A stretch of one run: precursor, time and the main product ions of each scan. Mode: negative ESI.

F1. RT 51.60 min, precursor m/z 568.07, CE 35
* 206.93 (27)
* 218.97 (7)
* 304.12 (18)
* 347.83 (100)
* 348.89 (7)
* 432.88 (4)
* 500.87 (4)
* 506.08 (4)
* 520.75 (3)
* 521.92 (6)

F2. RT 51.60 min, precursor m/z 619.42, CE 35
* 334.97 (13)
* 352.82 (5)
* 355.26 (7)
* 457.01 (7)
* 465.15 (5)
* 474.86 (6)
* 484.41 (22)
* 509.23 (6)
* 529.07 (13)
* 533.23 (7)
* 534.96 (5)
* 535.92 (10)
* 549.83 (28)
* 550.88 (14)
* 552.69 (18)
* 556.10 (5)
* 571.80 (6)
* 572.67 (18)
* 573.71 (100)
* 575.26 (9)
* 591.64 (7)
* 599.47 (20)

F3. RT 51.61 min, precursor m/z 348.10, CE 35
* 207.00 (100)
* 208.07 (12)
* 290.81 (29)
* 292.81 (7)
* 303.95 (89)
* 304.98 (21)

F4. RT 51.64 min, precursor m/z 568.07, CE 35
* 207.02 (22)
* 218.76 (5)
* 304.03 (16)
* 347.85 (100)
* 348.88 (6)
* 484.81 (4)
* 498.68 (3)
* 500.67 (5)
* 506.07 (5)
* 521.74 (5)

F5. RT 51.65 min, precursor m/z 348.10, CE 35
* 207.02 (100)
* 208.02 (13)
* 290.85 (30)
* 304.01 (100)
* 305.04 (21)

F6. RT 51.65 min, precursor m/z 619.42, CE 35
* 375.03 (18)
* 397.31 (10)
* 437.93 (14)
* 439.14 (18)
* 463.35 (14)
* 481.56 (18)
* 482.83 (11)
* 483.96 (39)
* 492.81 (11)
* 526.31 (14)
* 535.29 (14)
* 540.98 (17)
* 548.78 (11)
* 550.55 (59)
* 551.79 (71)
* 552.85 (49)
* 567.19 (10)
* 571.80 (20)
* 572.82 (35)
* 573.77 (100)
* 601.25 (10)
* 608.76 (12)

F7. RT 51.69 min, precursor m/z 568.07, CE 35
* 207.09 (24)
* 304.11 (20)
* 347.83 (100)
* 432.88 (3)
* 482.76 (3)
* 500.98 (3)
* 522.90 (4)

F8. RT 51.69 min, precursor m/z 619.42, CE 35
* 221.29 (10)
* 346.27 (10)
* 352.93 (12)
* 369.27 (8)
* 397.02 (8)
* 433.22 (10)
* 447.24 (20)
* 462.06 (9)
* 464.94 (9)
* 483.32 (24)
* 543.79 (18)
* 549.84 (24)
* 551.51 (8)
* 559.69 (16)
* 572.62 (29)
* 573.73 (100)
* 574.69 (11)
* 599.60 (8)
* 601.47 (19)
* 610.57 (12)
* 617.19 (10)
* 617.83 (10)

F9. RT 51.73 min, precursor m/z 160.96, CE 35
* 92.80 (4)
* 96.90 (2)
* 99.14 (4)
* 125.05 (52)
* 125.94 (3)
* 129.83 (4)
* 142.82 (3)
* 160.95 (100)

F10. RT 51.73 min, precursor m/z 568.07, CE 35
* 207.05 (19)
* 218.85 (4)
* 303.99 (11)
* 347.76 (100)
* 348.85 (7)
* 501.00 (3)
* 520.72 (4)

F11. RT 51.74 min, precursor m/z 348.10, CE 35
* 206.99 (98)
* 208.07 (11)
* 290.85 (28)
* 292.87 (4)
* 304.01 (100)
* 305.00 (19)

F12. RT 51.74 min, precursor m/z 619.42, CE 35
* 218.92 (18)
* 288.80 (17)
* 377.77 (22)
* 465.24 (24)
* 467.85 (29)
* 471.07 (28)
* 480.90 (25)
* 482.90 (19)
* 483.79 (35)
* 505.85 (32)
* 534.86 (22)
* 537.25 (16)
* 550.54 (84)
* 551.71 (81)
* 560.42 (25)
* 571.64 (82)
* 572.94 (100)
* 573.71 (71)
* 576.06 (44)
* 576.92 (29)
* 600.78 (35)
* 604.18 (19)

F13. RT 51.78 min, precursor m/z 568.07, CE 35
* 206.98 (26)
* 304.09 (21)
* 323.01 (3)
* 347.82 (100)
* 482.53 (4)
* 499.05 (4)
* 500.84 (6)
* 505.98 (7)
* 520.91 (4)
* 521.87 (4)

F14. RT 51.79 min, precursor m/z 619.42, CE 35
* 275.22 (20)
* 289.94 (14)
* 315.88 (20)
* 345.76 (22)
* 352.80 (32)
* 355.38 (27)
* 429.39 (16)
* 438.10 (25)
* 466.79 (24)
* 483.77 (28)
* 541.13 (16)
* 549.71 (41)
* 551.36 (15)
* 552.23 (39)
* 571.81 (53)
* 572.51 (37)
* 573.61 (100)
* 574.23 (22)
* 575.01 (13)
* 575.93 (57)
* 590.10 (20)
* 601.56 (37)

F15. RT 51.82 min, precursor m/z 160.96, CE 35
* 70.88 (1)
* 98.67 (2)
* 116.96 (2)
* 124.85 (42)
* 125.95 (5)
* 161.01 (100)

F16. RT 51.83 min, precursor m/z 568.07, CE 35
* 207.04 (22)
* 304.09 (14)
* 347.86 (100)
* 499.90 (4)
* 500.84 (8)
* 506.22 (6)
* 521.47 (11)
* 523.47 (3)

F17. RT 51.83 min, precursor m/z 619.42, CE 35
* 219.12 (10)
* 247.21 (9)
* 298.66 (11)
* 353.10 (11)
* 374.50 (12)
* 393.18 (8)
* 404.92 (15)
* 410.35 (16)
* 430.95 (12)
* 482.87 (8)
* 484.72 (10)
* 523.11 (11)
* 535.40 (9)
* 550.58 (66)
* 551.66 (21)
* 552.72 (25)
* 556.22 (10)
* 572.03 (29)
* 573.45 (100)
* 574.19 (30)
* 599.16 (23)
* 601.57 (30)

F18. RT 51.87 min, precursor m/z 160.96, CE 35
* 86.89 (17)
* 120.84 (5)
* 124.95 (62)
* 126.18 (6)
* 131.09 (4)
* 131.86 (7)
* 160.94 (100)

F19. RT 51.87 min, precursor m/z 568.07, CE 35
* 207.06 (17)
* 218.82 (4)
* 304.12 (15)
* 347.80 (100)
* 348.80 (8)
* 432.97 (4)
* 498.83 (5)
* 500.73 (3)

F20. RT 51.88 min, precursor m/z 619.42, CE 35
* 273.45 (9)
* 357.09 (7)
* 360.01 (7)
* 388.25 (15)
* 396.17 (7)
* 477.04 (12)
* 478.44 (7)
* 482.39 (97)
* 501.21 (11)
* 522.92 (10)
* 533.75 (9)
* 534.50 (9)
* 550.29 (58)
* 551.14 (9)
* 551.76 (64)
* 553.20 (9)
* 571.98 (36)
* 572.99 (100)
* 573.68 (75)
* 574.97 (11)
* 576.53 (14)
* 602.46 (14)

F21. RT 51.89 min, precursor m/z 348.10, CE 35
* 206.95 (99)
* 207.94 (12)
* 290.81 (27)
* 304.00 (100)
* 305.01 (20)

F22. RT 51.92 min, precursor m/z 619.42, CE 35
* 281.30 (8)
* 324.97 (9)
* 362.79 (16)
* 378.89 (11)
* 397.95 (10)
* 434.87 (10)
* 445.28 (11)
* 483.99 (42)
* 505.92 (20)
* 532.25 (17)
* 534.64 (18)
* 535.96 (12)
* 540.78 (12)
* 549.78 (35)
* 550.68 (10)
* 551.75 (62)
* 559.13 (16)
* 562.82 (13)
* 572.38 (29)
* 573.64 (100)
* 574.61 (21)
* 617.42 (11)

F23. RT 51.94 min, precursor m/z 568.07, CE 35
* 206.97 (20)
* 303.99 (20)
* 347.80 (100)
* 348.87 (9)
* 432.48 (4)
* 507.06 (3)
* 519.89 (3)
* 521.50 (5)

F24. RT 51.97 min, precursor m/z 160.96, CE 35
* 71.12 (4)
* 112.63 (2)
* 117.13 (2)
* 124.93 (35)
* 125.68 (4)
* 126.79 (2)
* 131.00 (7)
* 161.02 (100)

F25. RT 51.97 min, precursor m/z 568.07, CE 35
* 207.08 (18)
* 218.76 (4)
* 304.14 (20)
* 347.85 (100)
* 506.23 (5)

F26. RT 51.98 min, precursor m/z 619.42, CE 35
* 281.34 (5)
* 321.10 (5)
* 353.11 (5)
* 355.75 (13)
* 463.97 (6)
* 481.68 (16)
* 484.04 (58)
* 493.06 (17)
* 520.28 (16)
* 530.19 (23)
* 537.08 (9)
* 549.74 (31)
* 550.88 (21)
* 551.97 (38)
* 552.81 (39)
* 559.05 (6)
* 559.68 (4)
* 560.70 (10)
* 571.90 (31)
* 573.65 (100)
* 574.32 (12)
* 617.71 (7)

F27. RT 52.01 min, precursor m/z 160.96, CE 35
* 93.03 (4)
* 113.06 (5)
* 116.02 (4)
* 124.92 (100)
* 126.14 (4)
* 128.84 (8)
* 130.88 (5)
* 131.94 (4)
* 160.94 (89)

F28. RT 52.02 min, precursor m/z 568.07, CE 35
* 207.06 (19)
* 304.10 (20)
* 347.78 (100)
* 348.97 (6)
* 499.72 (5)
* 500.88 (4)
* 506.29 (3)
* 521.07 (5)
* 521.79 (3)

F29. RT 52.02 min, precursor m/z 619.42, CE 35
* 256.16 (11)
* 290.84 (9)
* 350.20 (21)
* 352.88 (11)
* 437.99 (16)
* 463.05 (14)
* 483.92 (45)
* 492.71 (8)
* 529.94 (9)
* 532.33 (10)
* 542.95 (14)
* 550.61 (17)
* 551.75 (52)
* 552.61 (27)
* 560.39 (10)
* 572.02 (54)
* 573.29 (100)
* 574.02 (28)
* 574.96 (9)
* 588.31 (9)
* 600.06 (25)
* 600.76 (13)

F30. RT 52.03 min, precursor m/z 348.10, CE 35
* 207.00 (100)
* 208.09 (11)
* 290.89 (31)
* 292.87 (5)
* 304.03 (97)
* 305.01 (19)

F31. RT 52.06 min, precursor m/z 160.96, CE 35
* 84.95 (2)
* 117.10 (4)
* 124.91 (63)
* 130.99 (4)
* 160.96 (100)

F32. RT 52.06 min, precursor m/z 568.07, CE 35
* 207.01 (17)
* 218.93 (6)
* 304.13 (21)
* 347.79 (100)
* 498.71 (8)
* 500.66 (5)
* 506.18 (6)
* 510.84 (3)
* 521.69 (8)

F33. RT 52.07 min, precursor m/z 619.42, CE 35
* 248.98 (23)
* 300.05 (14)
* 352.89 (21)
* 400.17 (10)
* 429.11 (28)
* 482.02 (13)
* 482.66 (11)
* 483.69 (39)
* 514.67 (14)
* 524.88 (15)
* 527.73 (26)
* 529.30 (14)
* 535.51 (20)
* 549.40 (19)
* 550.36 (12)
* 551.88 (11)
* 571.53 (34)
* 572.74 (20)
* 573.72 (100)
* 575.33 (17)
* 597.72 (10)
* 603.21 (10)

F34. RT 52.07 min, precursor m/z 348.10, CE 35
* 207.01 (99)
* 208.02 (12)
* 290.91 (26)
* 292.86 (4)
* 303.99 (100)
* 305.04 (17)

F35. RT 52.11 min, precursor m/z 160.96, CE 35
* 86.06 (6)
* 112.80 (3)
* 124.96 (100)
* 125.93 (4)
* 130.03 (5)
* 130.91 (12)
* 133.13 (4)
* 139.88 (4)
* 161.01 (73)

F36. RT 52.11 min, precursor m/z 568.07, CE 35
* 206.89 (19)
* 218.96 (5)
* 304.11 (13)
* 347.83 (100)
* 484.99 (4)
* 508.96 (4)
* 510.92 (4)
* 521.48 (6)

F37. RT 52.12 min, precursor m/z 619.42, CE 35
* 217.98 (9)
* 246.93 (16)
* 325.52 (10)
* 338.95 (15)
* 355.36 (9)
* 384.06 (12)
* 464.94 (20)
* 481.87 (13)
* 482.59 (12)
* 483.33 (17)
* 484.22 (14)
* 492.96 (13)
* 540.05 (28)
* 550.68 (46)
* 551.59 (29)
* 552.85 (27)
* 560.86 (16)
* 571.82 (37)
* 572.49 (13)
* 573.79 (100)
* 601.03 (10)
* 601.99 (19)

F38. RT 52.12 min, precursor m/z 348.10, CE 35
* 207.02 (100)
* 208.11 (10)
* 290.88 (26)
* 304.00 (100)
* 305.04 (17)

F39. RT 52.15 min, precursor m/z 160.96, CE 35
* 88.88 (5)
* 96.87 (5)
* 113.08 (11)
* 115.88 (9)
* 118.69 (17)
* 124.95 (79)
* 126.85 (8)
* 130.98 (6)
* 160.95 (100)

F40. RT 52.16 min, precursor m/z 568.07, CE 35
* 207.02 (16)
* 218.78 (5)
* 304.07 (16)
* 347.84 (100)
* 348.85 (6)
* 500.77 (7)
* 508.72 (5)
* 520.81 (6)
* 521.68 (3)
* 550.08 (3)

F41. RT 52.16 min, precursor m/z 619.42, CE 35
* 244.92 (16)
* 256.78 (15)
* 337.07 (13)
* 380.65 (14)
* 398.02 (29)
* 477.16 (16)
* 480.75 (14)
* 481.83 (15)
* 482.73 (40)
* 483.81 (43)
* 493.11 (43)
* 506.08 (14)
* 550.19 (13)
* 551.67 (99)
* 552.79 (45)
* 568.39 (14)
* 571.62 (32)
* 572.87 (27)
* 573.60 (100)
* 574.66 (25)
* 587.86 (14)
* 599.23 (13)

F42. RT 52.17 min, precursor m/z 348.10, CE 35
* 207.00 (98)
* 208.01 (13)
* 290.83 (26)
* 304.00 (100)
* 305.07 (22)

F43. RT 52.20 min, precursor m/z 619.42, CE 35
* 353.18 (19)
* 384.92 (23)
* 404.57 (10)
* 429.02 (12)
* 466.79 (18)
* 481.75 (16)
* 483.88 (66)
* 504.95 (13)
* 527.82 (19)
* 530.10 (12)
* 550.62 (53)
* 551.73 (34)
* 555.71 (13)
* 561.23 (21)
* 571.33 (15)
* 572.14 (52)
* 572.96 (55)
* 573.76 (100)
* 575.37 (19)
* 579.96 (18)
* 586.91 (13)
* 599.54 (14)

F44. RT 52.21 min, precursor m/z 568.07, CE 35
* 207.05 (19)
* 218.90 (4)
* 304.08 (14)
* 347.80 (100)
* 498.71 (4)
* 500.75 (4)
* 508.75 (3)
* 522.18 (6)

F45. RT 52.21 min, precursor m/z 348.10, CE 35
* 207.00 (93)
* 208.06 (12)
* 290.88 (25)
* 304.01 (100)
* 305.00 (19)

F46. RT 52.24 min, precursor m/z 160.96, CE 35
* 71.25 (3)
* 97.01 (3)
* 114.91 (3)
* 124.81 (63)
* 143.06 (3)
* 160.86 (100)

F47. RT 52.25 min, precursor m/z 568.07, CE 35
* 207.01 (22)
* 218.97 (5)
* 303.98 (14)
* 347.87 (100)
* 498.93 (3)
* 506.18 (8)
* 521.84 (5)

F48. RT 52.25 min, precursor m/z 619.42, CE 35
* 228.48 (13)
* 325.98 (16)
* 356.20 (19)
* 372.69 (13)
* 409.32 (15)
* 420.16 (13)
* 423.19 (20)
* 432.86 (17)
* 449.37 (13)
* 464.90 (29)
* 527.86 (48)
* 535.77 (15)
* 541.10 (43)
* 550.73 (67)
* 551.54 (27)
* 552.15 (29)
* 557.25 (21)
* 561.08 (21)
* 571.54 (50)
* 573.16 (98)
* 573.90 (100)
* 600.43 (17)

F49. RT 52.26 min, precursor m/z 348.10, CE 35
* 206.99 (100)
* 208.10 (13)
* 290.84 (30)
* 292.80 (4)
* 304.01 (96)
* 305.03 (21)

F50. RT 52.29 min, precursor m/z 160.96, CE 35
* 71.06 (4)
* 97.15 (4)
* 113.12 (6)
* 124.97 (66)
* 140.99 (2)
* 143.04 (4)
* 160.94 (100)

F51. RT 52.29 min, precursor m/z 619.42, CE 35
* 300.85 (24)
* 303.19 (19)
* 438.05 (36)
* 462.92 (23)
* 464.27 (17)
* 470.15 (14)
* 482.95 (42)
* 483.81 (23)
* 484.68 (12)
* 549.60 (27)
* 550.89 (61)
* 551.94 (54)
* 552.74 (16)
* 554.59 (10)
* 556.22 (11)
* 561.18 (15)
* 572.06 (16)
* 572.76 (83)
* 573.80 (100)
* 575.16 (24)
* 601.19 (17)
* 602.99 (15)

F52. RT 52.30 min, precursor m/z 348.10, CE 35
* 206.97 (100)
* 207.98 (12)
* 290.82 (26)
* 304.02 (91)
* 305.02 (20)

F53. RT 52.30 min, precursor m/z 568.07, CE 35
* 207.09 (12)
* 218.96 (6)
* 304.05 (19)
* 347.89 (100)
* 421.41 (4)
* 499.97 (4)
* 500.94 (4)
* 506.49 (3)
* 508.79 (4)

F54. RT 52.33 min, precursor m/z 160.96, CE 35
* 78.75 (2)
* 96.95 (8)
* 125.04 (34)
* 126.04 (7)
* 134.22 (1)
* 160.96 (100)

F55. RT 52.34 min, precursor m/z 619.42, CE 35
* 380.90 (14)
* 403.86 (10)
* 416.69 (24)
* 446.60 (18)
* 464.76 (29)
* 482.55 (45)
* 483.78 (39)
* 493.75 (23)
* 503.44 (12)
* 504.12 (11)
* 505.72 (16)
* 529.70 (15)
* 550.70 (43)
* 551.56 (53)
* 552.81 (14)
* 571.87 (14)
* 572.78 (54)
* 573.68 (100)
* 576.32 (24)
* 586.83 (31)
* 589.97 (13)
* 601.36 (20)

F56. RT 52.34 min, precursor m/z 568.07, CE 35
* 207.04 (20)
* 218.98 (3)
* 304.15 (10)
* 347.88 (100)
* 506.22 (6)
* 520.70 (3)
* 521.78 (5)

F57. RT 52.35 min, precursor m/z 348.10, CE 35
* 206.97 (100)
* 208.08 (11)
* 290.90 (27)
* 304.03 (97)
* 305.01 (21)

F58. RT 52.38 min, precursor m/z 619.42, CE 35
* 300.18 (18)
* 353.06 (7)
* 428.16 (7)
* 466.31 (16)
* 482.65 (17)
* 483.82 (21)
* 491.61 (8)
* 514.88 (13)
* 515.59 (10)
* 529.83 (9)
* 541.35 (7)
* 550.47 (8)
* 551.60 (58)
* 552.68 (34)
* 571.60 (19)
* 572.48 (10)
* 573.84 (100)
* 587.01 (27)
* 595.90 (26)
* 600.36 (14)
* 601.12 (8)
* 602.48 (14)

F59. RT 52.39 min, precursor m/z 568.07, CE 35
* 207.08 (18)
* 219.02 (6)
* 304.18 (12)
* 347.77 (100)
* 348.63 (6)
* 484.83 (4)
* 498.84 (4)
* 506.31 (8)
* 520.82 (4)
* 522.03 (5)
* 523.51 (3)

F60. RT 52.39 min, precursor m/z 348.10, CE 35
* 207.00 (100)
* 208.05 (13)
* 290.90 (28)
* 291.86 (3)
* 292.87 (3)
* 304.01 (99)
* 305.01 (20)

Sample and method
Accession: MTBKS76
